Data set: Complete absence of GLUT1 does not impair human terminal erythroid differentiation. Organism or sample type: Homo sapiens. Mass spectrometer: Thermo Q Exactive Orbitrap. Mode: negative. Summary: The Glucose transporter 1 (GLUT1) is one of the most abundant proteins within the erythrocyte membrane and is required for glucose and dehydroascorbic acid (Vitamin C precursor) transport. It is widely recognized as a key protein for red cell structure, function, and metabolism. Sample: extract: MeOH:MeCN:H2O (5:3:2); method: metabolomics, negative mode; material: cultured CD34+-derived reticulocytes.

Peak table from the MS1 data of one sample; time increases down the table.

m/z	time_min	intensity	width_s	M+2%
205.1226	1.96	3.5e4	1	-
764.5557	1.96	3.3e4	8	-
367.1084	1.96	3.2e4	1	-
394.1262	1.96	3.1e4	2	-
225.1489	1.96	3.1e4	8	-
373.0448	1.96	1.8e4	3	-
343.2125	1.96	1.5e4	3	-
687.5455	1.96	1.4e4	8	-
768.5459	1.96	1.2e4	3	-
738.5393	1.96	9.8e3	11	-
409.0957	1.96	5.4e4	2	-
99.0071	1.96	4.8e4	1	-
387.2858	1.96	4.2e4	1	-
625.3359	1.96	3.4e4	1	-
363.1849	1.96	1.9e4	2	-
207.1383	1.96	1.8e4	2	-
151.0753	1.96	1.5e4	2	-
118.9313	1.96	1.3e4	12	-
585.3430	1.96	1.2e4	3	-
819.4957	1.96	9.8e3	8	-
759.5658	1.96	7.5e3	8	-
345.1468	1.97	6.3e4	5	35
417.2101	1.97	6.2e4	2	-
351.0341	1.97	3.4e4	2	-
353.2152	1.97	3.0e4	2	-
355.1524	1.97	2.8e4	1	-
827.5630	1.97	1.7e4	8	-
795.5493	1.97	1.2e4	9	-
321.2103	1.97	5.6e4	2	-
315.0578	1.97	4.9e4	2	-
425.2577	1.97	4.9e4	1	-
350.2334	1.97	4.6e4	2	-
608.3201	1.97	1.5e4	2	-
353.0315	1.97	1.5e4	2	-
365.0879	1.98	6.2e4	2	-
295.1549	1.98	3.9e4	2	-
622.3359	1.98	3.7e4	2	-
305.0668	1.98	2.9e4	2	-
469.2834	1.98	2.4e4	3	-
252.0999	1.98	2.2e4	2	-
229.1803	1.99	3.3e4	3	-
856.5097	1.99	7.6e3	4	-
489.2771	2.00	3.5e4	2	-
192.0656	2.00	3.3e4	2	-
311.1172	2.00	1.9e4	11	-
159.9379	2.00	1.8e4	3	-
309.2058	2.00	1.3e4	3	-
229.1438	2.00	9.3e3	3	-
131.0699	2.00	7.3e3	6	-
225.1102	2.00	6.1e4	2	-
241.0392	2.00	4.7e4	3	-
281.1752	2.00	4.3e4	3	-
251.1646	2.00	4.0e4	4	-
767.5419	2.00	3.9e4	8	-
832.5105	2.00	3.8e4	7	-
277.1442	2.00	3.3e4	2	-
74.9881	2.00	3.2e4	2	-
449.3120	2.00	3.0e4	2	-
761.5809	2.00	2.9e4	10	-
551.3799	2.00	2.9e4	2	-
299.1858	2.00	2.8e4	2	-
778.5606	2.00	2.3e4	7	-
100.9320	2.00	2.1e4	6	-
782.4972	2.00	2.0e4	8	-
437.2671	2.00	2.0e4	2	-
650.3677	2.00	1.9e4	2	-
167.1065	2.00	1.5e4	4	-
819.5949	2.00	1.2e4	8	-
800.5446	2.00	8.8e3	6	-
343.2311	2.00	8.8e3	3	-
481.3000	2.00	8.6e3	2	-
122.0313	2.00	8.5e3	3	-
237.0980	2.00	6.9e3	5	-
275.0362	2.01	5.9e4	1	-
227.0215	2.01	5.7e4	1	-
219.1747	2.01	5.5e4	2	-
271.1910	2.01	4.1e4	2	-
91.0192	2.01	3.6e4	2	-
554.3456	2.01	3.1e4	3	-
320.2231	2.01	2.8e4	1	-
737.5362	2.01	2.6e4	11	-
299.0264	2.01	2.4e4	3	-
762.5638	2.01	2.4e4	4	-
429.1798	2.01	2.1e4	6	-
267.1601	2.01	1.7e4	1	-
722.5124	2.01	1.5e4	6	-
796.5485	2.01	1.4e4	8	-
856.6064	2.01	1.4e4	4	-
468.2337	2.01	9.3e3	5	-
150.0079	2.01	9.2e3	2	-
172.1048	2.01	8.3e3	4	-
816.5370	2.01	8.2e3	3	-
720.5368	2.01	7.5e3	3	-
289.1441	2.01	5.3e4	1	-
193.1587	2.01	5.1e4	2	-
237.1128	2.01	4.1e4	2	-
357.1224	2.01	2.2e4	7	-
283.1914	2.01	2.2e4	2	-
760.5134	2.01	2.1e4	6	-
775.5470	2.01	1.5e4	6	-
847.5828	2.01	1.3e4	6	-
259.1369	2.02	5.8e4	1	-
155.1064	2.02	4.6e4	1	-
788.5456	2.02	3.8e4	5	-
796.5128	2.02	3.0e4	8	-
821.5661	2.02	2.6e4	9	-
339.2355	2.02	2.4e4	6	-
787.5326	2.02	1.9e4	3	-
864.5751	2.02	1.7e4	6	-
850.5599	2.02	1.6e4	8	-
784.5125	2.02	1.6e4	8	-
790.5958	2.02	1.4e4	6	-
824.5075	2.02	1.2e4	5	-
765.5591	2.02	1.2e4	8	-
421.2624	2.02	1.1e4	9	-
134.8636	2.02	9.7e3	12	-
404.2548	2.02	9.5e3	6	-
595.0992	2.02	7.6e3	2	-
297.1703	2.03	6.3e4	2	-
347.0146	2.03	4.9e4	1	-
191.1067	2.03	4.9e4	2	-
567.3321	2.03	4.8e4	1	-
910.4541	2.03	4.5e4	5	29
826.5599	2.03	3.8e4	7	-
861.5497	2.03	2.9e4	2	-
405.2674	2.03	2.8e4	15	-
87.0426	2.03	2.5e4	3	-
87.0440	2.03	2.4e4	1	-
826.5228	2.03	2.3e4	8	-
135.0626	2.03	2.2e4	1	-
477.2470	2.03	1.9e4	1	-
455.2675	2.03	1.8e4	8	-
485.2753	2.03	1.8e4	2	-
719.5338	2.03	1.8e4	12	-
830.4970	2.03	1.6e4	4	-
765.5267	2.03	1.6e4	5	-
806.4973	2.03	1.4e4	7	-
345.2069	2.03	1.3e4	1	-
788.5799	2.03	1.1e4	5	-
371.2255	2.03	1.0e4	6	-
347.0935	2.03	9.9e3	4	-
448.1666	2.03	9.7e3	4	-
792.5528	2.03	9.7e3	6	-
714.5077	2.03	9.7e3	5	-
886.5576	2.03	8.4e3	3	-
359.2619	2.03	1.5e4	6	-
844.6064	2.03	1.4e4	8	-
825.5475	2.03	1.3e4	5	-
888.5739	2.03	1.0e4	3	-
71.0122	2.03	7.2e3	3	-
169.1222	2.04	6.0e4	3	-
818.5911	2.04	2.6e4	7	-
305.1758	2.04	1.7e4	2	-
858.5262	2.04	9.8e3	5	-
779.5620	2.04	8.8e3	6	-
445.1379	2.04	6.5e3	3	-
243.1960	2.05	4.2e4	2	-
744.5508	2.05	1.5e4	7	-
139.0386	2.05	1.3e4	2	-
447.0638	2.05	1.2e4	2	-
225.0070	2.05	1.0e4	2	-
281.2484	2.05	9.1e3	16	-
95.0234	2.05	6.9e3	4	-
807.5866	2.05	5.9e3	2	-
253.1441	2.05	5.8e3	2	-
752.5505	2.05	1.7e4	6	-
261.1491	2.05	1.4e4	2	-
233.1543	2.05	1.3e4	8	-
144.0441	2.05	1.0e4	3	-
101.0592	2.05	9.5e3	3	-
473.3847	2.06	4.4e4	2	-
407.2444	2.06	3.6e4	2	-
389.2735	2.06	3.5e4	6	-
408.2676	2.06	2.6e4	7	-
357.2466	2.06	2.3e4	4	-
403.2517	2.06	2.3e4	7	-
267.1135	2.06	2.3e4	2	-
377.2725	2.06	2.2e4	4	-
403.2878	2.06	1.9e4	5	-
391.3054	2.06	1.9e4	3	-
412.1707	2.06	1.8e4	4	-
383.1745	2.06	1.7e4	10	-
403.3246	2.06	1.6e4	5	-
313.2382	2.06	1.3e4	6	-
333.2067	2.06	1.2e4	2	-
366.2673	2.06	7.4e3	2	-
173.1172	2.06	6.7e3	2	-
531.2480	2.06	5.6e3	2	-
446.1700	2.07	5.9e4	7	-
389.0763	2.07	5.3e4	2	-
283.2640	2.07	4.2e4	12	-
688.5807	2.07	3.8e4	3	-
285.2069	2.07	3.5e4	2	-
190.0990	2.07	3.3e4	2	-
391.3162	2.07	2.7e4	2	-
391.2882	2.07	2.7e4	5	-
467.2317	2.07	2.3e4	6	-
534.4085	2.07	2.3e4	4	-
425.1852	2.07	2.2e4	5	-
367.1599	2.07	2.1e4	3	-
471.2629	2.07	1.8e4	2	-
257.2117	2.07	1.3e4	2	-
450.2959	2.07	1.3e4	2	-
617.4817	2.07	1.1e4	2	-
513.2372	2.07	1.1e4	3	-
417.3401	2.07	8.5e3	2	-
381.1951	2.07	7.9e3	3	-
363.1848	2.07	7.3e3	2	-
269.2117	2.07	6.7e3	2	-
297.1527	2.08	5.8e4	1	-
699.9783	2.08	3.7e4	2	-
920.7629	2.08	3.7e4	2	-
69.1705	2.08	2.9e4	2	-
774.5445	2.09	5.3e4	3	-
180.0324	2.09	3.6e4	3	-
297.1532	2.10	5.5e4	2	-
118.9254	2.10	5.4e4	2	-
150.8882	2.10	4.7e4	4	-
99.9242	2.10	4.1e4	2	-
829.5498	2.10	3.9e4	2	-
749.5311	2.10	3.8e4	6	-
824.5445	2.10	3.5e4	2	-
243.1601	2.10	3.3e4	2	-
421.1479	2.10	5.2e4	4	-
507.1906	2.10	2.6e4	5	-
677.5500	2.11	4.5e4	1	-
431.2198	2.11	3.7e4	2	-
361.1420	2.11	1.8e4	3	-
223.1332	2.11	1.6e4	2	-
345.1678	2.12	5.0e4	2	-
181.1586	2.12	4.4e4	2	-
265.1807	2.12	3.4e4	1	-
249.1494	2.12	2.7e4	1	-
446.1700	2.12	6.2e4	3	-
323.1862	2.12	5.0e4	1	-
451.2699	2.12	4.4e4	1	-
166.0392	2.12	3.6e4	2	-
591.2663	2.12	3.2e4	2	-
379.2159	2.12	3.2e4	1	-
220.1461	2.12	2.9e4	2	-
259.1337	2.12	2.4e4	1	-
248.1732	2.12	2.2e4	2	-
76.9860	2.12	2.1e4	1	-
373.0448	2.12	2.0e4	1	-
359.1838	2.12	2.0e4	1	-
786.5297	2.12	1.4e4	2	-
241.0623	2.12	1.3e4	2	-
257.1754	2.13	5.3e4	2	-
75.9887	2.13	3.2e4	1	-
279.1599	2.14	5.7e4	1	-
413.2096	2.14	5.4e4	2	-
403.2517	2.14	1.9e4	9	-
219.1747	2.14	3.2e4	1	-
910.4537	2.14	1.7e4	3	-
744.5502	2.14	1.3e4	6	-
198.0631	2.14	9.7e3	6	-
477.3433	2.15	3.5e4	2	-
224.0313	2.15	3.4e4	3	-
253.1806	2.15	3.3e4	3	-
579.4115	2.15	2.1e4	1	-
499.0716	2.15	1.9e4	2	-
347.1712	2.15	1.9e4	2	-
392.1566	2.15	1.8e4	2	-
225.0070	2.15	1.8e4	2	-
568.3615	2.15	1.7e4	6	-
199.1151	2.15	1.0e4	2	-
359.2622	2.15	9.7e3	5	-
501.0688	2.15	9.0e3	2	-
832.5120	2.15	8.2e3	7	-
582.3774	2.15	6.2e3	3	-
358.2497	2.15	5.7e3	4	-
239.1648	2.16	5.7e4	2	-
167.0189	2.16	4.3e4	2	-
183.1380	2.16	3.5e4	5	-
339.2357	2.16	2.8e4	19	-
445.0844	2.16	2.7e4	2	-
195.1381	2.16	1.8e4	2	-
463.0949	2.16	1.4e4	2	-
526.0901	2.16	1.4e4	2	-
372.0659	2.16	1.0e4	3	-
207.1382	2.16	9.1e3	5	-
251.1648	2.16	6.9e3	4	-
156.9434	2.16	6.9e3	5	-
441.2627	2.16	6.7e3	4	-
197.1537	2.17	5.6e4	6	-
405.1223	2.17	2.0e4	2	-
353.2077	2.17	1.9e4	5	-
427.2182	2.17	1.9e4	2	-
337.2018	2.17	1.5e4	3	-
508.1918	2.17	1.2e4	4	-
775.5472	2.17	1.2e4	7	-
593.3921	2.17	1.0e4	4	-
217.0863	2.17	8.6e3	5	-
173.0444	2.17	8.2e3	6	-
285.0828	2.17	7.8e3	4	-
250.1445	2.17	7.4e3	3	-
122.0232	2.17	7.2e3	5	-
217.8532	2.17	6.7e3	3	-
319.2275	2.17	1.9e4	4	-
193.0860	2.17	1.1e4	5	-
150.0006	2.17	9.1e3	4	-
762.5080	2.17	7.0e3	3	-
339.2538	2.17	6.5e3	6	-
539.3383	2.18	4.1e4	3	-
249.1492	2.18	3.9e4	2	-
390.2764	2.18	1.7e4	7	-
141.0543	2.18	1.5e4	4	-
229.1801	2.18	1.3e4	2	-
589.3365	2.18	1.1e4	5	-
521.2186	2.18	7.7e3	5	-
724.9870	2.18	7.3e3	4	-
111.0184	2.19	9.4e3	6	-
525.3099	2.19	9.2e3	2	-
677.4487	2.19	5.7e3	4	-
221.1540	2.19	5.9e4	2	-
267.1962	2.19	1.8e4	8	-
185.0809	2.19	8.9e3	5	-
185.1172	2.19	8.4e3	6	-
68.9941	2.19	6.9e3	2	-
333.1557	2.20	5.1e4	1	-
209.1538	2.20	2.2e4	7	-
437.1274	2.20	2.1e4	2	-
355.2487	2.20	1.3e4	4	-
137.0342	2.20	8.7e3	5	-
419.2830	2.20	8.1e3	3	-
723.9803	2.20	7.6e3	3	-
725.4925	2.20	7.5e3	3	-
347.2621	2.20	6.1e3	4	-
389.2748	2.21	5.8e4	9	-
635.3354	2.21	5.6e4	2	-
343.1701	2.21	5.0e4	3	-
662.3545	2.21	4.5e4	2	-
423.1117	2.21	4.2e4	2	-
261.1493	2.21	1.6e4	3	-
198.1571	2.21	1.0e4	4	-
110.9985	2.21	9.1e3	2	-
279.1960	2.21	7.0e3	3	-
378.2754	2.21	6.9e3	5	-
199.0967	2.21	6.3e3	3	-
406.3073	2.21	6.2e3	3	-
807.5029	2.21	1.2e4	2	-
791.5429	2.21	1.0e4	5	-
585.5276	2.21	9.4e3	4	-
611.4019	2.21	9.0e3	4	-
95.0234	2.21	9.0e3	7	-
450.2623	2.21	8.9e3	3	-
697.9644	2.21	8.5e3	3	-
491.3590	2.21	7.2e3	5	-
341.2513	2.21	6.3e3	3	-
179.0550	2.21	5.5e3	3	-
116.0338	2.21	5.4e3	4	-
439.3537	2.22	2.9e4	1	-
365.0878	2.22	8.6e3	5	-
547.4216	2.22	8.3e3	5	-
247.1699	2.23	4.6e4	2	-
293.2121	2.23	4.0e4	4	-
333.2432	2.23	3.1e4	1	-
515.4494	2.23	2.7e4	3	-
409.2619	2.23	1.6e4	13	-
724.5275	2.23	9.5e3	9	-
473.4015	2.23	8.1e3	2	-
531.2476	2.23	7.1e3	3	-
127.0386	2.23	6.9e3	4	-
73.0099	2.24	5.8e4	1	-
118.9609	2.24	4.3e4	1	-
467.2316	2.24	4.0e4	25	-
859.5329	2.24	3.8e4	5	-
263.1650	2.24	3.5e4	3	-
455.2675	2.24	3.4e4	25	-
147.0290	2.24	2.8e4	1	-
357.2464	2.24	2.6e4	18	-
379.2156	2.24	2.4e4	1	-
465.3218	2.24	2.4e4	2	-
427.0675	2.24	2.4e4	1	-
871.5333	2.24	2.1e4	1	-
161.0992	2.24	2.0e4	12	-
839.4351	2.24	1.8e4	3	-
221.1208	2.24	1.6e4	2	-
285.2068	2.24	1.4e4	2	-
719.5335	2.24	1.2e4	4	-
472.2582	2.24	1.1e4	10	-
351.0723	2.24	1.1e4	16	-
122.0313	2.24	1.0e4	3	-
745.5523	2.24	9.8e3	3	-
417.2674	2.24	9.4e3	12	-
754.5022	2.24	9.4e3	5	-
729.5628	2.24	7.4e3	5	-
313.2382	2.24	3.7e4	3	-
845.6098	2.24	1.3e4	4	-
801.5031	2.24	9.5e3	7	-
237.1491	2.24	9.3e3	11	-
417.3039	2.24	6.5e3	3	-
283.2276	2.25	3.2e4	3	-
557.3478	2.25	2.9e4	3	-
281.2120	2.25	2.5e4	2	-
620.3438	2.25	2.3e4	2	-
526.2934	2.25	9.2e3	2	-
515.2332	2.25	6.9e3	4	-
669.4004	2.26	1.9e4	2	-
285.2432	2.26	1.6e4	5	-
